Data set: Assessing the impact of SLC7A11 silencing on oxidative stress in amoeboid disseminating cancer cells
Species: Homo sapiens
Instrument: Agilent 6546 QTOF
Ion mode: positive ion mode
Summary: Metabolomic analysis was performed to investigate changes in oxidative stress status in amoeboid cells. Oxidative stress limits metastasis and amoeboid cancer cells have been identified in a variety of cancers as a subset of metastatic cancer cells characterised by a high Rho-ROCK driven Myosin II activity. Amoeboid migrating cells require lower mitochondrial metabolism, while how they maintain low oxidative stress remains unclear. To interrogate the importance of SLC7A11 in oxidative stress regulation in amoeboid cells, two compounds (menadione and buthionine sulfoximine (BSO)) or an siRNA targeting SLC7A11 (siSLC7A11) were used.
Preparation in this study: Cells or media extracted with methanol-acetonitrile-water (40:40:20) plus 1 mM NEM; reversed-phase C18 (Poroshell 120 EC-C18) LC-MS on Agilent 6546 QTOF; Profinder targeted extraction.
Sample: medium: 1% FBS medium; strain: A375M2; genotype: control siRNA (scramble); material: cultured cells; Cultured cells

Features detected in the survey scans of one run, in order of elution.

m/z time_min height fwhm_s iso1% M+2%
1083.350 12.35 6.6e3 6 - -
936.619 12.35 5.6e3 12 - -
993.071 12.36 1.2e4 7 - -
992.986 12.36 1.1e4 8 - -
996.320 12.36 7.9e3 8 - -
994.662 12.36 7.5e3 6 - -
1003.979 12.36 7.0e3 11 - -
925.985 12.36 7.0e3 6 - -
1083.254 12.36 6.9e3 7 - -
1002.989 12.36 6.8e3 8 134 -
1003.157 12.38 8.8e3 4 - -
926.304 12.38 7.8e3 4 - -
1023.070 12.38 7.4e3 7 - -
994.580 12.38 6.7e3 8 - -
1003.073 12.40 8.3e3 7 106 -
1003.243 12.40 7.4e3 7 - -
460.285 12.41 2.4e4 5 - -
482.267 12.41 1.8e4 4 - -
1155.246 12.41 8.9e3 9 255 -
1158.352 12.41 7.3e3 5 - -
926.154 12.41 6.6e3 5 - -
1050.316 12.41 5.4e3 6 - -
1155.811 12.43 1.7e4 13 - -
1138.144 12.43 1.2e4 9 - -
1025.133 12.43 1.2e4 11 62 75
296.157 12.43 1.2e4 4 - -
1140.585 12.43 1.2e4 9 128 -
1143.248 12.43 1.1e4 8 - -
1026.626 12.43 1.1e4 12 87 -
1044.022 12.43 9.5e3 15 84 -
933.117 12.43 9.3e3 11 - -
1026.324 12.43 8.7e3 10 146 -
1026.226 12.43 8.7e3 20 128 -
933.571 12.43 8.4e3 9 - -
1025.228 12.43 8.1e3 14 - -
1023.162 12.43 6.6e3 8 - -
1174.914 12.43 6.6e3 11 141 -
1143.027 12.43 6.5e3 9 - -
1083.708 12.43 6.3e3 7 - -
1460.328 12.45 2.1e4 11 - -
1299.659 12.45 1.9e4 13 86 -
1022.934 12.45 1.8e4 14 - -
1024.432 12.45 1.7e4 12 - -
1299.530 12.45 1.6e4 12 129 -
931.483 12.45 1.6e4 10 - -
929.394 12.45 1.6e4 14 - -
1040.131 12.45 1.5e4 13 - -
1024.532 12.45 1.5e4 12 87 -
1460.617 12.45 1.5e4 13 - -
1460.771 12.45 1.4e4 9 - -
931.849 12.45 1.3e4 15 - -
1022.135 12.45 1.3e4 21 - -
1304.768 12.45 1.3e4 11 - -
1158.028 12.45 1.2e4 13 - -
1485.323 12.45 1.2e4 12 - -
1039.826 12.45 1.2e4 9 96 -
1138.814 12.45 1.2e4 13 - -
1042.337 12.45 1.2e4 8 - -
1026.923 12.45 1.1e4 8 - -
931.939 12.45 1.1e4 9 - -
932.034 12.45 1.1e4 9 71 -
945.663 12.45 1.1e4 15 - -
931.399 12.45 1.1e4 14 - -
933.391 12.45 1.0e4 8 - -
1302.656 12.45 1.0e4 10 - -
1040.242 12.45 1.0e4 19 - -
1158.141 12.45 1.0e4 9 - -
1159.692 12.45 9.8e3 18 146 -
1282.646 12.45 9.3e3 5 97 -
1042.129 12.45 9.2e3 9 - -
1282.785 12.45 9.2e3 12 104 -
1160.253 12.45 9.1e3 10 - -
1044.122 12.45 9.1e3 11 107 -
1281.163 12.45 8.9e3 12 - -
1485.738 12.45 8.7e3 10 - -
1304.910 12.45 8.6e3 18 92 -
947.665 12.45 8.5e3 13 - -
945.483 12.45 8.4e3 14 - -
1043.819 12.45 8.4e3 15 93 -
1302.779 12.45 8.2e3 9 - -
1299.410 12.45 8.1e3 16 200 -
1485.899 12.45 8.0e3 11 - -
1177.690 12.45 7.3e3 20 - -
1040.628 12.45 7.2e3 12 - -
1488.598 12.45 7.2e3 13 - -
854.199 12.45 7.2e3 15 - -
1162.356 12.45 7.0e3 10 - -
1326.514 12.45 6.8e3 8 - -
1042.030 12.45 6.6e3 11 138 -
1044.238 12.45 6.3e3 6 - -
1042.724 12.45 6.3e3 11 - -
1163.026 12.45 5.3e3 9 - -
1022.233 12.46 2.4e4 11 145 -
1024.732 12.46 2.2e4 14 - -
1024.629 12.46 2.2e4 14 - -
1299.907 12.46 2.2e4 13 - -
1278.415 12.46 2.2e4 13 - -
1024.831 12.46 2.1e4 12 - -
176.141 12.46 2.1e4 4 - -
1023.034 12.46 2.0e4 9 - -
